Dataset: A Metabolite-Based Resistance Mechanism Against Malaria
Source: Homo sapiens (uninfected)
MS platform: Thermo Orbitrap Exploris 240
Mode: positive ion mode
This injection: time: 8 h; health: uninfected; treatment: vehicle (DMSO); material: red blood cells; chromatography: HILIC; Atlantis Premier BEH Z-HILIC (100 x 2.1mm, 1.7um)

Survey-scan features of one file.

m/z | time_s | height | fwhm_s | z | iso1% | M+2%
96.922 | 505 | 1.0e5 | 8 | - | - | -
138.906 | 506 | 5.8e5 | 3 | - | - | -
432.693 | 506 | 5.4e5 | 4 | - | - | -
430.696 | 506 | 5.3e5 | 4 | - | - | -
256.820 | 506 | 4.9e5 | 4 | - | - | -
254.823 | 506 | 3.7e5 | 4 | - | - | -
140.903 | 506 | 3.5e5 | 5 | - | - | -
200.859 | 506 | 3.5e5 | 5 | - | - | -
372.737 | 506 | 3.2e5 | 4 | - | - | -
434.690 | 506 | 3.0e5 | 4 | - | - | -
490.651 | 506 | 2.6e5 | 3 | - | - | -
318.773 | 506 | 2.5e5 | 4 | - | - | -
428.699 | 506 | 2.4e5 | 4 | - | - | -
374.734 | 506 | 2.4e5 | 4 | - | - | -
258.817 | 506 | 2.2e5 | 4 | - | - | -
370.740 | 506 | 1.5e5 | 4 | - | - | -
767.575 | 506 | 1.4e5 | 3 | - | - | -
760.622 | 506 | 1.3e5 | 3 | - | - | -
772.530 | 506 | 1.1e5 | 3 | - | - | -
765.578 | 506 | 1.1e5 | 3 | - | - | -
548.610 | 506 | 1.1e5 | 3 | - | - | -
376.731 | 506 | 1.1e5 | 4 | - | - | -
769.572 | 506 | 1.0e5 | 3 | - | - | -
494.645 | 506 | 7.4e4 | 4 | - | - | -
129.102 | 506 | 7.2e4 | 5 | - | - | -
761.658 | 506 | 7.1e4 | 3 | - | - | -
450.753 | 507 | 4.1e5 | 3 | - | - | -
326.805 | 507 | 3.7e5 | 4 | - | - | -
440.725 | 507 | 3.5e5 | 4 | - | - | -
382.766 | 507 | 3.4e5 | 4 | - | - | -
264.852 | 507 | 2.8e5 | 5 | - | - | -
210.888 | 507 | 2.7e5 | 5 | - | - | -
442.722 | 507 | 2.7e5 | 4 | - | - | -
384.763 | 507 | 2.5e5 | 4 | - | - | -
380.769 | 507 | 2.1e5 | 4 | - | - | -
121.974 | 507 | 2.0e5 | 5 | - | - | -
492.648 | 507 | 1.7e5 | 3 | - | - | -
341.266 | 507 | 9.4e4 | 5 | - | - | -
268.846 | 507 | 8.4e4 | 4 | - | - | -
328.802 | 507 | 6.8e4 | 4 | - | - | -
123.971 | 507 | 6.7e4 | 6 | - | - | -
390.798 | 507 | 5.3e5 | 4 | - | - | -
460.782 | 507 | 5.1e5 | 4 | - | - | -
315.096 | 507 | 4.3e5 | 5 | - | - | -
528.769 | 507 | 4.0e5 | 5 | - | - | -
458.785 | 507 | 3.9e5 | 4 | - | - | -
596.757 | 507 | 3.5e5 | 5 | - | - | -
394.792 | 507 | 3.2e5 | 4 | - | - | -
526.772 | 507 | 3.1e5 | 4 | - | - | -
404.821 | 507 | 3.1e5 | 5 | - | - | -
105.042 | 507 | 2.9e5 | 10 | - | - | -
266.849 | 507 | 2.9e5 | 5 | - | - | -
462.779 | 507 | 2.7e5 | 4 | - | - | -
336.833 | 507 | 2.7e5 | 4 | - | - | -
594.760 | 507 | 2.6e5 | 4 | - | - | -
150.932 | 507 | 2.6e5 | 6 | - | - | -
664.744 | 507 | 2.2e5 | 5 | - | - | -
586.728 | 507 | 1.9e5 | 4 | - | - | -
662.747 | 507 | 1.9e5 | 4 | - | - | -
305.156 | 507 | 1.7e5 | 16 | - | - | -
530.766 | 507 | 1.6e5 | 4 | - | - | -
732.731 | 507 | 1.6e5 | 4 | - | - | -
588.725 | 507 | 1.6e5 | 4 | - | - | -
278.875 | 507 | 1.3e5 | 5 | - | - | -
666.741 | 507 | 1.2e5 | 3 | - | - | -
389.250 | 507 | 8.1e4 | 15 | - | - | -
355.281 | 507 | 7.8e4 | 12 | - | - | -
349.183 | 507 | 6.9e4 | 13 | - | - | -
262.134 | 507 | 5.8e4 | 16 | - | - | -
606.785 | 508 | 4.4e5 | 5 | - | - | -
604.788 | 508 | 3.7e5 | 5 | - | - | -
674.772 | 508 | 3.3e5 | 5 | - | - | -
672.776 | 508 | 3.2e5 | 5 | - | - | -
346.862 | 508 | 2.6e5 | 5 | - | - | -
414.849 | 508 | 2.4e5 | 4 | - | - | -
472.808 | 508 | 2.3e5 | 5 | - | - | -
740.763 | 508 | 2.3e5 | 5 | - | - | -
540.795 | 508 | 1.6e5 | 6 | - | - | -
730.734 | 508 | 1.6e5 | 4 | - | - | -
608.782 | 508 | 1.5e5 | 4 | - | - | -
550.824 | 508 | 1.1e5 | 6 | - | - | -
443.333 | 508 | 1.1e5 | 10 | - | - | -
808.751 | 508 | 1.1e5 | 4 | - | - | -
676.770 | 508 | 8.9e4 | 5 | - | - | -
618.811 | 508 | 8.3e4 | 5 | - | - | -
686.799 | 508 | 8.0e4 | 5 | - | - | -
876.737 | 508 | 7.4e4 | 6 | - | - | -
750.792 | 509 | 4.0e5 | 5 | - | - | -
132.003 | 509 | 2.3e5 | 6 | - | - | -
752.788 | 509 | 2.1e5 | 6 | - | - | -
818.779 | 509 | 2.1e5 | 5 | - | - | -
742.760 | 509 | 1.6e5 | 6 | - | - | -
820.776 | 509 | 1.5e5 | 5 | - | - | -
810.747 | 509 | 1.5e5 | 4 | - | - | -
232.896 | 509 | 9.6e4 | 6 | - | - | -
886.766 | 509 | 9.0e4 | 6 | - | - | -
82.026 | 509 | 8.8e4 | 10 | - | - | -
270.977 | 509 | 8.3e4 | 7 | - | - | -
65.013 | 509 | 8.1e4 | 9 | - | - | -
878.735 | 509 | 6.3e4 | 5 | - | - | -
